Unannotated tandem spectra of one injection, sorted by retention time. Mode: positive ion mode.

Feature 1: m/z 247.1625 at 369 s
90.975 7
124.084 100
124.109 7
125.088 28
148.087 11
155.102 5
158.022 4
178.867 7
206.146 18
217.882 4
240.868 5
247.160 14

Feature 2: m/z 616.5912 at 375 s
80.950 47
136.043 30
138.899 29
140.063 25
156.993 32
227.934 34
229.922 42
269.936 53
308.985 26
331.334 32
331.963 39
360.764 25
393.965 25
413.978 25
418.259 39
500.289 32
540.004 75
616.588 100

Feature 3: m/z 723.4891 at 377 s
165.048 4
327.077 5
327.839 4
399.820 4
462.377 4
496.267 4
551.328 9
552.333 4
607.331 3
607.395 6
608.404 5
663.453 21
664.456 9
685.440 100
686.441 38
687.442 13
690.307 4
703.451 5

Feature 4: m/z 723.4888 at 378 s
198.983 2
383.141 3
495.267 5
496.267 4
551.324 6
552.318 4
553.337 3
607.395 8
608.402 5
663.456 18
664.458 8
685.435 100
685.572 2
686.438 35
687.440 4

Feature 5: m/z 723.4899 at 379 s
439.200 2
440.210 3
495.265 7
496.266 3
551.338 7
552.330 2
607.389 7
608.397 5
663.453 24
664.465 10
685.341 3
685.435 100
685.541 2
686.440 32
687.444 7
703.441 2

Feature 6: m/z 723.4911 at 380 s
327.081 3
383.137 3
495.262 6
496.259 6
551.325 5
607.388 11
608.405 4
663.456 30
664.457 8
665.462 5
685.435 100
686.444 34
687.456 4

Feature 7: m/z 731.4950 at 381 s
207.131 9
228.141 7
238.859 9
301.107 10
314.056 8
326.744 13
327.832 7
338.094 7
351.288 8
393.101 7
434.946 9
503.324 7
513.395 8
559.129 8
575.451 11
686.441 43
687.444 100
688.441 22

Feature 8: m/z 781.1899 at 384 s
82.947 3
223.057 2
224.064 3
225.056 2
301.064 2
341.020 3
355.064 9
356.076 3
357.069 5
371.105 5
372.104 4
373.100 10
384.765 2
437.195 2
445.126 4
446.110 2
447.119 3
781.185 100

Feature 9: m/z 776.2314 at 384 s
149.047 38
223.060 44
281.046 60
297.078 63
299.060 84
300.059 20
341.019 21
355.069 100
356.067 37
357.066 30
359.029 25
371.098 92
372.103 43
429.080 57
430.092 35
445.119 72
446.131 22
503.099 25

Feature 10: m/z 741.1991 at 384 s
225.040 21
281.051 39
299.059 100
341.011 20
355.067 34
359.028 56
405.883 14
415.043 16
416.036 17
429.076 22
431.090 17
472.551 12
503.108 29
504.106 43
506.113 14
685.423 16
686.434 15
686.466 20

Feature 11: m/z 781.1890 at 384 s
223.062 4
266.993 3
281.053 2
298.088 2
299.078 3
356.073 7
357.070 2
359.026 2
361.035 2
371.101 7
372.096 4
373.099 3
374.102 2
430.094 2
431.085 3
447.115 2
505.107 4
781.188 100

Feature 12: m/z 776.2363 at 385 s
223.061 54
267.001 19
268.004 20
281.047 59
282.047 21
299.060 58
355.070 100
356.076 49
357.063 24
359.028 42
371.102 79
372.103 53
429.090 49
430.090 23
445.116 36
446.119 32
447.111 23
503.110 37

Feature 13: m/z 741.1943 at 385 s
140.070 14
167.056 30
209.076 16
225.042 14
240.089 15
267.859 21
281.048 28
299.059 100
300.058 27
341.015 22
355.070 33
415.034 24
416.034 21
429.091 31
433.301 22
503.109 33
505.104 41
685.436 34

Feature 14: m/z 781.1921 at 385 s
223.063 16
267.014 4
285.027 4
301.054 5
323.915 4
344.770 4
355.067 6
356.064 4
357.071 4
371.101 7
372.102 5
373.100 5
504.098 7
542.945 4
663.453 4
720.985 4
778.580 8
781.192 100

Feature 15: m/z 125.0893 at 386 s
83.058 76
86.442 18
125.087 100

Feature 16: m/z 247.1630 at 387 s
80.946 19
107.964 7
124.084 100
125.082 5
129.936 8
132.986 9
148.085 14
165.109 8
228.158 5
247.165 8

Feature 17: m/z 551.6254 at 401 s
80.948 28
82.943 18
162.997 10
192.839 12
216.922 12
221.113 12
272.861 10
297.289 11
298.348 10
310.815 10
310.884 11
323.122 10
399.817 10
407.058 11
498.386 11
532.472 11
549.266 13
551.632 100

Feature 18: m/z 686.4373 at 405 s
175.040 12
190.900 24
198.856 11
213.076 14
266.912 10
268.996 12
285.831 11
297.076 10
344.220 10
351.822 14
405.160 11
466.096 13
482.895 10
523.336 11
553.342 13
619.390 13
667.505 9
686.440 100

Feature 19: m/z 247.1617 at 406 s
80.947 8
124.085 100
125.918 5
165.111 11
206.140 15
217.888 5

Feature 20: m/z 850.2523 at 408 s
267.002 12
281.055 17
297.080 15
299.070 23
341.012 20
355.069 56
356.063 29
359.025 31
371.097 100
372.103 34
373.104 15
429.087 42
431.085 18
445.105 23
446.116 24
447.111 21
705.520 12
815.219 15

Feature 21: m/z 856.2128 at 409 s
223.067 5
282.048 4
299.071 4
355.068 4
356.069 5
357.067 6
366.932 3
371.097 4
373.103 19
431.089 6
446.128 6
555.747 4
639.575 3
736.633 4
804.867 3
853.281 7
854.136 4
856.210 100

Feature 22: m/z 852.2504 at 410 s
191.023 22
223.051 32
256.813 30
278.798 20
299.055 30
315.076 28
341.015 25
355.068 100
356.070 37
371.098 64
372.106 23
429.077 20
430.078 22
447.092 20
465.118 21
617.217 20
629.993 27
693.273 22

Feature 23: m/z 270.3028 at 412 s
124.087 100
154.027 97
254.247 74
255.162 85
265.056 82

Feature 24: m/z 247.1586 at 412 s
80.946 17
90.978 11
107.060 7
124.057 5
124.086 100
125.088 17
148.086 4
160.948 4
183.965 6
190.058 10

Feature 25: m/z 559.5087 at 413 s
174.168 9
196.859 6
200.856 6
223.879 14
256.818 10
302.162 8
310.164 9
317.761 9
380.983 10
381.293 7
386.767 10
390.889 9
391.979 10
397.368 10
501.458 9
521.779 9
538.531 8
559.516 100

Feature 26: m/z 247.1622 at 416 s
80.946 13
124.085 100
125.092 3
148.082 3
165.115 4
181.977 4
189.112 3
206.141 7
235.894 4
247.165 11

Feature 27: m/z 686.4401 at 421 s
82.943 11
198.864 10
232.967 14
312.759 10
321.089 10
328.876 10
351.002 16
399.045 11
400.917 14
422.718 11
478.138 11
482.791 13
500.930 11
525.017 10
550.983 11
650.200 11
683.847 11
686.444 100

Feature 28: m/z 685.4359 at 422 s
80.948 11
160.977 8
252.880 9
266.848 8
275.942 9
288.939 10
293.191 9
335.899 9
357.062 8
411.311 10
426.984 8
432.693 9
452.920 8
513.180 8
630.239 9
676.269 9
683.452 10
685.441 100

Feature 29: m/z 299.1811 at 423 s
80.945 4
82.942 7
156.139 4
172.979 6
184.886 8
242.938 6
243.142 5
255.124 7
299.180 100

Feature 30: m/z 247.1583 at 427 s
80.946 5
93.956 8
124.085 100
124.144 7
125.086 32
129.940 6
137.988 8
145.966 5
148.090 19
149.083 7
150.996 6
158.984 5
189.110 5
204.859 7
204.992 8
205.984 5
212.878 4
247.162 8

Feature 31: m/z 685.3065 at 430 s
82.941 22
107.961 25
140.064 23
165.920 43
239.094 52
355.015 23
381.882 34
431.064 24
434.889 25
436.744 23
456.832 25
514.830 28
520.760 24
569.384 100
570.375 29
596.871 46
623.488 28
683.584 24

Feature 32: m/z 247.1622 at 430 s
80.947 13
98.056 10
118.969 7
124.044 13
124.086 100
125.092 12
148.089 11
181.972 14
187.994 14
189.110 17
191.029 7
206.136 9
231.192 8
235.883 9

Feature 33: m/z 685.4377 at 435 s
136.047 15
163.075 10
216.933 9
233.905 9
257.957 8
299.130 10
311.293 8
311.919 8
353.263 12
359.780 10
372.737 8
404.900 8
435.003 9
463.182 11
499.844 8
548.938 10
559.945 8
685.433 100

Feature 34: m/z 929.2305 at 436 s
162.909 11
174.058 18
266.997 12
272.920 12
352.154 17
357.069 22
364.788 12
373.090 20
411.862 13
431.078 14
442.921 11
457.936 12
502.763 17
590.791 12
674.003 11
737.692 11
760.950 12
929.229 100

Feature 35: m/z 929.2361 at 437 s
100.114 15
136.046 13
205.190 13
218.919 18
231.875 12
326.803 17
338.892 16
351.093 13
355.065 39
356.069 18
371.096 34
372.096 44
423.728 18
446.147 13
451.987 12
555.781 12
771.938 13
929.231 100

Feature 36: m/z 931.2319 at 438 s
218.920 9
223.063 10
239.839 11
274.872 12
338.178 8
374.076 9
393.739 10
409.777 9
427.785 10
441.965 10
456.786 10
462.956 9
527.714 8
643.698 10
759.668 10
764.688 14
929.234 100
931.227 48

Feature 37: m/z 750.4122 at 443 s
125.020 9
184.886 17
216.921 12
260.947 8
282.981 9
308.908 8
380.777 8
451.096 8
504.198 9
541.249 10
683.902 10
695.347 17
709.383 100
710.364 9
710.399 9
711.373 47
712.379 23
747.535 9

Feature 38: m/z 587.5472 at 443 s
80.948 5
90.973 5
107.970 5
197.148 5
216.924 5
226.951 7
227.947 5
242.844 8
260.949 7
338.270 5
450.968 6
513.495 6
538.823 5
547.719 4
559.275 6
585.400 8
585.447 13
587.553 100

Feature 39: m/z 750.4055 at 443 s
196.870 9
243.028 8
250.937 8
256.818 11
261.146 9
281.070 8
370.853 8
413.211 10
524.737 8
552.014 9
584.734 8
632.774 8
693.295 10
694.340 24
709.384 100
710.392 30
711.374 27
712.386 17

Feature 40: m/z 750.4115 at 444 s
148.931 10
170.032 13
202.021 10
216.920 12
226.951 25
291.915 10
296.861 12
352.854 10
383.007 10
387.202 11
489.193 10
655.319 14
663.706 10
693.352 15
694.359 16
709.385 100
710.395 64
711.383 48

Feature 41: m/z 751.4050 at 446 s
131.055 9
158.982 9
206.898 9
216.921 17
224.860 8
226.948 14
280.890 8
295.239 10
299.028 9
637.279 13
693.350 14
696.360 10
709.325 11
709.379 100
710.388 41
711.382 62
712.365 13
713.377 14

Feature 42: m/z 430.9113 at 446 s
80.949 7
90.976 20
154.012 8
158.963 18
159.122 8
184.888 9
197.006 6
216.919 7
219.121 7
226.950 100
227.952 9
312.301 12
362.943 6
387.286 6
428.232 8
428.371 8
429.142 6
429.312 6

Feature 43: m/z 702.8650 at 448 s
90.972 5
216.918 5
222.088 6
226.949 100
228.875 5
291.900 6
306.896 5
430.909 36
431.918 9
452.927 5
461.486 6
472.822 5
498.898 16
566.900 6
573.157 5
592.800 4
637.731 5
639.089 6

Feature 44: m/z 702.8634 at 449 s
158.959 22
166.121 7
193.112 8
226.950 100
236.910 16
247.166 8
331.181 7
346.214 7
362.927 14
430.913 48
434.910 7
477.055 7
498.842 8
498.893 8
499.908 7
500.896 6
630.841 6
684.385 7

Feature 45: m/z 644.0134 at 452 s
140.041 8
188.917 5
293.018 6
362.837 5
370.865 8
432.823 7
477.726 11
492.849 7
501.734 5
509.765 8
543.825 8
562.852 5
563.050 8
570.689 6
580.217 8
614.685 10
635.254 10
644.011 100

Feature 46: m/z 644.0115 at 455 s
183.937 6
232.935 5
269.030 6
296.802 5
331.790 6
364.101 4
496.761 5
516.662 9
521.233 4
524.797 5
566.686 10
577.915 7
587.711 7
592.712 5
604.650 11
605.651 9
640.880 5
644.008 100

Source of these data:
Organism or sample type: Homo sapiens
Instrument: maXis
Project: DrugMetabolism
MassIVE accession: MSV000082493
